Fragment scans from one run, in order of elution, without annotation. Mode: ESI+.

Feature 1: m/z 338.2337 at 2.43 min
MZ|height %
59.0635|100
60.0649|27
60.0826|17
88.1144|4
149.0208|5
278.1739|3
279.0948|4
279.1589|13
321.2679|5

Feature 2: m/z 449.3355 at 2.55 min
MZ|height %
59.0632|34
171.1446|2
282.9417|1
301.1439|1
366.2050|1
389.2443|2
449.3401|100

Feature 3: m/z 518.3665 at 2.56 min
MZ|height %
159.0644|46
227.1231|6
240.1410|6
245.1483|4
265.2636|3
313.2707|3
381.2980|94
435.2644|4
441.3178|20
441.3375|13
483.3623|35
501.3371|24
518.3665|100

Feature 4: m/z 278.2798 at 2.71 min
MZ|height %
98.9754|31
107.0692|4
115.0762|5
149.0235|100
158.0113|62
159.0175|6
179.1160|6
205.0852|62
218.0362|9
218.0675|14
219.0166|4
236.1698|3
237.0802|5
243.1289|12
261.2441|14

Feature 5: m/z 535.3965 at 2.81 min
MZ|height %
89.0605|4
124.0784|3
133.0851|4
177.1098|8
265.1621|2
363.1730|2
398.0444|2
406.2462|5
414.9539|6
440.1300|5
441.2776|3
475.2769|2
500.3757|2
503.2957|3
518.3259|4
526.8879|46
527.3853|4
535.4001|100

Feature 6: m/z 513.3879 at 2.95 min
MZ|height %
89.0572|7
133.0811|4
133.0934|3
177.1180|7
221.1387|3
309.1917|5
313.3072|7
327.2036|8
328.1991|11
328.2101|4
328.2871|4
384.2376|11
453.1753|19
453.2896|3
496.2907|3
496.3964|8
504.8712|36
513.3843|100

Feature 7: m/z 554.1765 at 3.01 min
MZ|height %
207.0319|8
223.0631|23
266.9995|17
281.0505|18
297.0828|6
355.0697|63
371.1012|100
519.1319|5
537.1473|11
554.1746|34

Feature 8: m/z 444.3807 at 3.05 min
MZ|height %
59.0635|27
88.1134|1
121.1042|2
139.1124|2
185.1172|8
301.1451|2
315.2615|1
323.2264|1
324.2317|3
329.3135|1
361.1999|1
367.3252|1
391.2441|1
409.3211|3
427.1978|1
427.2948|3
427.3766|10
444.3783|100

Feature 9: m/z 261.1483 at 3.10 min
MZ|height %
98.9760|100
99.9766|34
139.9993|25
141.0061|15
141.0483|12
158.9954|30
159.0316|24
159.9986|27
160.0371|27
200.0257|10
200.0503|16
200.9659|9
201.0619|20
219.0824|8
220.0130|8
220.0563|9
220.0988|8
226.1947|14

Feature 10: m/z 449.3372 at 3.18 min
MZ|height %
59.0617|25
104.9901|8
315.2231|5
367.2807|100
389.2600|21
449.3355|49

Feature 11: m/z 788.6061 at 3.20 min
MZ|height %
309.2085|27
310.2140|20
383.2455|11
384.2529|12
401.2552|7
402.2607|6
443.2675|94
444.2700|100
636.5024|15
654.5046|14
727.5368|6
728.5383|89
786.0437|3

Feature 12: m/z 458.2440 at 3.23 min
MZ|height %
88.1121|8
113.9518|7
127.9661|8
145.9739|19
157.9784|11
165.0866|9
187.9810|3
205.9959|82
315.1702|12
315.1878|4
322.1769|24
324.1714|26
324.1906|100
327.2931|85
398.2094|5
398.2292|5
440.2442|21
441.3268|9

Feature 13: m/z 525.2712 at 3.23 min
MZ|height %
213.0031|6
367.2786|5
367.2950|3
391.2141|16
405.2254|9
465.2485|100
525.2675|54

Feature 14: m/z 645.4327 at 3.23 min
MZ|height %
301.1397|100
367.2791|11
645.4304|22

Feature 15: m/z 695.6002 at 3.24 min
MZ|height %
351.3063|100
580.5287|12
695.6013|44

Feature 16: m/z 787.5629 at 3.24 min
MZ|height %
309.2122|12
383.2509|6
401.2546|4
443.2639|58
635.4876|6
653.4849|4
653.5094|7
727.5358|30
787.5524|100

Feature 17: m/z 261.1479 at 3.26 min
MZ|height %
98.9762|100
99.9784|25
140.0005|36
141.0051|23
158.9971|31
159.0319|19
159.9977|36
160.0134|14
160.0338|15
160.0394|9
200.0257|9
201.0263|20
201.0645|25
220.0600|19
226.1497|6
226.1760|6
242.9629|8
244.1176|21

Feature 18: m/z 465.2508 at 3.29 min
MZ|height %
74.0973|5
213.0015|3
301.1432|17
323.2247|38
383.2572|9
391.2007|7
391.2185|6
405.2249|94
420.9154|3
448.1074|6
465.2460|100

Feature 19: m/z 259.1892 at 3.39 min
MZ|height %
59.0613|7
98.9756|34
157.9758|4
158.0132|100
175.1525|5
199.0328|7
200.1228|12
240.9706|4
242.1332|4
242.1565|7
242.1749|4

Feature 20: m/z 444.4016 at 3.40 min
MZ|height %
59.0618|19
74.0986|91
139.1092|5
166.0883|11
185.1169|37
277.2128|7
309.2092|7
310.2202|15
324.2257|6
329.2959|8
409.2058|9
409.2372|9
409.3614|13
427.2974|4
427.3120|9
427.3586|31
427.3888|28
444.4065|100

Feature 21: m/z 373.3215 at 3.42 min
MZ|height %
57.0751|15
59.0601|9
59.0675|4
101.0622|15
111.0472|47
112.0542|16
129.0574|14
130.0577|53
131.0560|28
131.0657|6
148.0783|6
241.1782|15
263.2299|24
271.9380|65
285.1738|8
340.2364|27
373.3190|100

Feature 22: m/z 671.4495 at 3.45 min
MZ|height %
301.1390|12
393.2957|100
671.4524|24

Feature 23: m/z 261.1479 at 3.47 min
MZ|height %
89.0617|4
98.9758|100
99.9789|17
139.9950|6
140.0030|12
141.0046|51
142.0314|30
158.9994|39
159.0350|14
160.0009|32
160.0385|25
177.0935|4
200.0562|14
201.0145|6
201.0295|10
201.0674|14
226.1181|7

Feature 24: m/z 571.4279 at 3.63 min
MZ|height %
89.0605|3
133.0850|5
177.1118|4
221.1376|2
293.2055|1
301.1386|1
341.3459|1
355.7964|1
385.3687|1
413.2633|10
428.2598|2
436.7739|2
554.4017|2
562.9139|25
569.6145|1
571.4263|100

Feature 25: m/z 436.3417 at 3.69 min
MZ|height %
71.0857|2
113.1323|2
149.0228|38
167.0321|8
261.0453|4
279.1563|8
377.1277|12
391.2807|53
395.0927|3
419.3141|3
419.3619|4
419.3810|8
436.3424|100

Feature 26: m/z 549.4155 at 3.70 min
MZ|height %
89.0604|5
133.0862|7
177.1096|3
204.9810|3
221.1352|2
265.1661|3
317.1077|14
355.7973|2
377.1230|3
385.3645|3
406.2473|5
414.7580|4
489.2537|32
532.2950|2
532.3889|3
540.8998|27
547.6470|1
549.4131|100

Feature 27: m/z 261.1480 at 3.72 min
MZ|height %
98.9758|100
99.9798|19
139.9955|4
140.0055|12
141.0074|37
158.9971|35
159.0293|16
160.0003|30
160.0303|45
201.0191|9
201.0562|5
201.0712|18
219.0512|5
220.0916|19

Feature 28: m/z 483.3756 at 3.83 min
MZ|height %
89.0607|8
133.0848|8
177.1142|7
221.1321|4
340.2029|7
341.3431|2
385.3711|3
459.2881|2
466.3449|7
474.8631|63
483.3761|100

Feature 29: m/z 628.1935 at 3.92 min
MZ|height %
207.0324|5
223.0631|20
241.0729|3
266.9987|15
281.0500|14
297.0814|7
341.0167|14
355.0693|76
371.0999|100
429.0882|13
445.1193|26
593.1544|8
611.1689|6
628.1929|80

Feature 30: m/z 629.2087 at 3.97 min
MZ|height %
223.0630|21
224.0637|13
266.9994|13
268.0000|10
281.0508|12
282.0518|13
298.0829|6
341.0178|10
342.0188|13
355.0703|50
356.0700|76
371.1001|62
372.1017|100
430.0892|16
445.1185|11
446.1199|33
594.1586|14
612.1636|9

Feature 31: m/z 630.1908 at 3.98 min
MZ|height %
223.0631|15
225.0643|6
266.9979|6
281.0532|9
283.0476|7
341.0196|6
343.0164|6
355.0709|23
356.0694|17
357.0681|45
371.0997|35
372.0967|17
373.0980|59
431.0860|8
445.1142|7
447.1179|18
595.1511|11
630.1898|100

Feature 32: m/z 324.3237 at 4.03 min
MZ|height %
59.0637|1
86.0977|1
149.0234|14
205.0870|7
223.1050|2
242.2525|1
279.0962|1
279.1601|18
282.9713|1
289.1764|1
307.2123|1
324.3257|100

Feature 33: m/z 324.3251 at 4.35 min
MZ|height %
86.0979|1
101.0590|1
149.0231|16
205.0852|6
223.1053|2
279.0974|1
279.1585|15
282.1787|1
289.1694|1
289.2058|1
306.2226|1
307.1569|1
307.2127|1
324.3257|100

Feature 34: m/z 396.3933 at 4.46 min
MZ|height %
59.0629|86
295.1920|10
338.3399|3
338.3495|3
351.3465|4
378.3198|6
379.3433|11
396.3934|100

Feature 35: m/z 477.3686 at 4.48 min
MZ|height %
59.0631|34
86.0714|3
301.1517|3
356.9738|1
376.2932|3
394.2472|2
417.1599|1
436.2319|1
436.3077|12
459.3031|2
460.2822|8
477.3661|100

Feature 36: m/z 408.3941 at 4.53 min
MZ|height %
113.1321|3
149.0219|100
167.0335|15
261.1487|5
279.1581|11
391.2828|71
408.3889|3

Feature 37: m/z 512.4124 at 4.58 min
MZ|height %
89.0616|3
133.0860|4
177.1066|2
221.1360|1
327.1992|22
327.2915|3
351.1171|2
477.2341|4
495.2353|3
495.3558|1
495.3908|11
495.4642|1
512.4139|100

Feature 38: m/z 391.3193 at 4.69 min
MZ|height %
71.0869|3
149.0230|100
167.0333|14
279.1581|9

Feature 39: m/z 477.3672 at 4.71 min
MZ|height %
59.0624|32
86.0705|2
88.1136|1
222.1462|2
314.2666|1
355.0215|1
376.2777|1
394.2078|2
417.0215|3
436.3142|2
459.2605|2
460.2681|6
460.2877|1
477.3688|100

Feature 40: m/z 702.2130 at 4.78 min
MZ|height %
207.0324|3
223.0632|10
266.9991|7
281.0508|11
297.0822|7
315.0927|3
341.0182|18
355.0689|44
371.1008|48
429.0872|33
445.1194|34
463.1311|2
519.1351|3
651.1427|2
667.1759|12
685.1852|2
702.2125|100

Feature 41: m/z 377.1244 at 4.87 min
MZ|height %
99.0915|5
160.9896|4
214.9462|3
217.0550|19
256.9649|100
261.0410|14
317.0250|9
342.3059|6
377.1263|53

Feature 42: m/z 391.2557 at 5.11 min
MZ|height %
149.0231|100
167.0333|15
279.1581|10

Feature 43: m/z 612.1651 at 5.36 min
MZ|height %
207.0343|12
223.0643|18
266.9955|7
281.0512|70
297.0823|48
299.0597|6
355.0698|73
371.0987|7
373.0777|4
487.0676|3
595.1359|24
612.1641|100

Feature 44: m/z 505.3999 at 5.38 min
MZ|height %
59.0630|16
115.0898|2
133.0832|1
149.0246|2
339.1449|2
392.2997|4
401.0291|2
413.2591|1
445.1031|2
447.2661|1
470.3250|2
470.3495|1
487.1347|2
487.2873|2
488.3894|1
496.8757|3
496.8883|3
505.3968|100

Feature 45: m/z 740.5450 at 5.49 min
MZ|height %
88.1137|7
89.0605|1
133.0854|3
349.3284|1
350.1136|1
350.3398|7
413.2730|2
414.2678|1
414.2865|1
462.3618|3
618.3527|1
680.2225|1
696.7449|1
722.5783|1
722.6390|3
722.8951|1
723.4299|4
740.5436|100

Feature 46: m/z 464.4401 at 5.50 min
MZ|height %
74.0984|70
85.1072|4
141.1631|7
149.0218|14
165.0844|8
166.0984|6
252.2720|9
257.2681|5
264.2675|99
307.2042|6
313.2613|5
339.3494|14
343.0111|8
417.3246|20
447.1305|14
447.3275|15
447.3578|31
464.4465|100

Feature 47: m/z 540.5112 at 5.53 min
MZ|height %
59.0627|99
88.1146|49
89.0629|4
89.1162|24
133.0771|9
165.0899|25
191.1083|5
207.1003|11
235.0909|24
252.1268|6
253.1060|25
327.2063|77
453.4156|16
464.4365|42
523.3923|100
523.4127|97

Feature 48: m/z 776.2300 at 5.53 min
MZ|height %
207.0330|1
223.0652|4
266.9983|4
281.0509|12
297.0833|5
341.0180|11
355.0690|29
371.1014|34
389.1100|2
415.0413|2
429.0887|17
445.1200|18
503.1089|12
519.1389|5
741.1979|14
776.2321|100

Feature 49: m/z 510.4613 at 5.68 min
MZ|height %
59.0629|12
88.1109|2
195.0992|1
450.3157|5
452.3907|5
469.3123|5
469.3368|6
475.3504|1
493.3863|3
493.4113|5
510.4597|100

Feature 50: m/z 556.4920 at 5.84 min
MZ|height %
88.1129|61
133.0869|13
177.1067|2
177.1189|6
327.1908|4
371.2320|36
539.4084|23
554.6878|3
556.4910|100

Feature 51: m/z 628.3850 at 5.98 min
MZ|height %
443.1773|5
499.2382|29
555.3010|27
611.3628|100
628.3896|7

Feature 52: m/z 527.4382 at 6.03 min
MZ|height %
59.0634|14
301.1489|1
510.3773|2
510.4051|2
518.8967|2
527.4396|100

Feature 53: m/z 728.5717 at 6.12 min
MZ|height %
184.0729|19
556.5026|13
680.4985|26
717.5884|100
728.5753|29

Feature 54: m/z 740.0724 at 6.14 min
MZ|height %
556.5070|67
557.5087|18
680.4971|100
681.5042|34
740.0712|17

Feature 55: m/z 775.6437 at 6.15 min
MZ|height %
184.0731|19
717.5893|100
775.6428|18

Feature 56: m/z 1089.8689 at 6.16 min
MZ|height %
556.5112|6
664.5255|10
680.4972|16
723.6066|33
739.5703|100
740.5692|7
1089.8777|91

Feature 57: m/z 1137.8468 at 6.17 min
MZ|height %
556.5104|3
557.5090|2
557.5262|2
680.4965|8
681.5032|4
739.5726|46
740.5706|22
741.5774|5
818.5079|3
818.5398|2
879.5514|2
1106.8439|16
1134.2120|2
1137.8385|100

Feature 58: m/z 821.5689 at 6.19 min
MZ|height %
556.5001|8
680.4968|24
739.5724|100
790.5375|3
821.5765|99

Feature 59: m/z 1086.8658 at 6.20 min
MZ|height %
184.0720|11
556.5153|4
680.5005|9
717.5861|82
717.6183|35
718.5719|9
718.6089|10
739.5629|91
739.5958|22
740.5491|16
740.5601|11
742.5551|4
1086.8673|100

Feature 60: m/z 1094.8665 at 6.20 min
MZ|height %
680.4941|22
736.5588|100
739.5473|11
739.5728|82
740.5699|21
828.0838|6
879.4930|18
1034.4688|13
1074.3883|20
1092.5812|7

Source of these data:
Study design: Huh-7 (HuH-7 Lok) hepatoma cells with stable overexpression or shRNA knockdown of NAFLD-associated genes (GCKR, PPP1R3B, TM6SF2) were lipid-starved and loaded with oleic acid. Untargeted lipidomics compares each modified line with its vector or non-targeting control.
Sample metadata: method: positive mode QTOF lipidomics; material: lipid standard mixture; run type: standard
Title: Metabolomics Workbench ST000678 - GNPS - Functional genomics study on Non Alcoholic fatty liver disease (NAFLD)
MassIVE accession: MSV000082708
